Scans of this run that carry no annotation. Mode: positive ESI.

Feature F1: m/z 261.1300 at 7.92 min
(261.130, 100),(259.108, 19)

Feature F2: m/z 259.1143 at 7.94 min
(259.112, 100),(200.148, 16),(155.105, 13),(148.086, 12)

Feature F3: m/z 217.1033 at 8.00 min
(217.105, 100),(197.193, 10),(156.176, 10),(157.022, 6),(119.083, 5)

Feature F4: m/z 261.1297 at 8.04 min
(261.128, 100),(223.192, 15),(137.058, 13),(259.104, 10),(175.143, 9),(213.888, 9),(161.809, 5)

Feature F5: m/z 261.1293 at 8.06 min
(261.130, 100),(93.067, 16),(159.092, 15),(179.095, 14)

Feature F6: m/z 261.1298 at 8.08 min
(261.130, 100),(242.876, 11),(161.091, 10),(259.110, 6)

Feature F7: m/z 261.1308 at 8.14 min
(261.132, 100),(210.966, 16),(177.099, 10),(128.058, 10),(259.116, 9),(164.076, 9),(218.207, 8),(90.016, 6)

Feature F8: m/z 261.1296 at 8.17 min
(261.128, 100),(111.041, 7),(259.115, 7),(152.121, 5)

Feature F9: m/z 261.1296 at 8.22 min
(261.130, 100),(259.111, 13),(172.059, 6),(131.080, 5),(243.135, 5),(259.234, 4),(205.119, 4),(161.133, 4),(243.888, 4),(243.076, 3)

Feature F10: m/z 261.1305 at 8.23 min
(261.129, 100),(127.115, 12),(159.113, 10),(231.108, 10),(138.028, 9),(241.270, 7),(137.108, 4)

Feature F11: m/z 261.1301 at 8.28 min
(188.137, 100),(97.099, 67),(143.068, 56),(201.163, 50)

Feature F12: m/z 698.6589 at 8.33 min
(680.653, 100),(698.663, 87),(282.278, 71),(681.659, 35),(264.268, 25),(662.650, 24),(265.265, 18),(663.646, 13),(300.287, 10),(682.658, 9),(283.274, 9),(270.279, 8),(677.668, 6),(301.296, 6),(86.061, 6),(109.099, 5),(266.285, 5),(135.115, 5),(254.287, 5),(440.421, 5),(83.087, 4),(398.401, 4),(470.418, 4),(168.182, 4),(114.091, 4),(299.262, 4),(293.261, 4),(339.332, 4),(623.965, 4),(163.119, 4),(281.166, 4),(662.592, 4),(399.394, 4),(117.092, 4),(207.183, 4),(97.067, 3)

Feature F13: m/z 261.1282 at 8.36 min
(261.128, 100),(259.113, 17),(123.040, 12),(202.095, 11)

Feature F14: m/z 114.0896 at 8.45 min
(114.091, 100),(90.950, 10)

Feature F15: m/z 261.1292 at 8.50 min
(261.128, 100),(259.113, 25),(189.131, 14),(189.096, 12),(236.877, 11),(129.070, 5)

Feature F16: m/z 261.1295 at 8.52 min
(261.131, 100),(232.057, 10),(259.114, 10),(177.101, 7),(174.056, 7),(165.819, 6)

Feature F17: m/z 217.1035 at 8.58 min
(217.102, 100),(174.098, 6)

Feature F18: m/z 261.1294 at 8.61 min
(261.129, 100),(259.117, 17),(232.099, 8),(232.249, 7),(230.287, 7)

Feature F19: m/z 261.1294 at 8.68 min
(261.133, 100),(259.351, 5)

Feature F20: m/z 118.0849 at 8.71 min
(118.084, 100),(80.968, 15),(103.954, 12)

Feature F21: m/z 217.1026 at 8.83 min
(217.102, 100),(161.090, 10),(118.027, 7),(123.020, 6),(198.182, 5),(139.057, 2),(148.836, 2)

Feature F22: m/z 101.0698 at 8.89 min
(101.070, 100),(100.074, 100)

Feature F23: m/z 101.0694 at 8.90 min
(101.070, 100),(100.076, 55),(100.950, 11),(100.059, 11),(100.108, 9),(101.019, 6)

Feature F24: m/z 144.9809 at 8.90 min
(121.966, 100),(102.103, 8),(131.952, 7)

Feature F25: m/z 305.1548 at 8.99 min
(305.156, 100),(303.136, 37),(303.180, 14),(221.146, 12),(158.081, 9),(117.963, 7)

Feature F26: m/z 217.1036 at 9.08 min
(217.104, 100),(121.098, 11),(150.096, 10)

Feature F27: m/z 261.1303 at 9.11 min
(261.129, 100),(259.113, 17),(150.103, 12),(207.104, 11),(175.152, 10),(199.075, 10),(201.115, 8),(214.082, 7),(167.097, 7),(177.160, 7),(197.035, 6)

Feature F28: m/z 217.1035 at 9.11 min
(217.101, 100),(151.148, 13),(146.072, 12),(147.087, 12)

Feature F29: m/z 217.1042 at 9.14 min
(217.105, 100),(148.100, 12),(131.069, 9),(132.066, 8)

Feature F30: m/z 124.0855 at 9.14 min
(124.086, 100),(83.060, 7),(81.070, 2)

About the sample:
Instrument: maXis
Sample: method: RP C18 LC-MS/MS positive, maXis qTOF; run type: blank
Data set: AMG 500 antibiotics 09222016
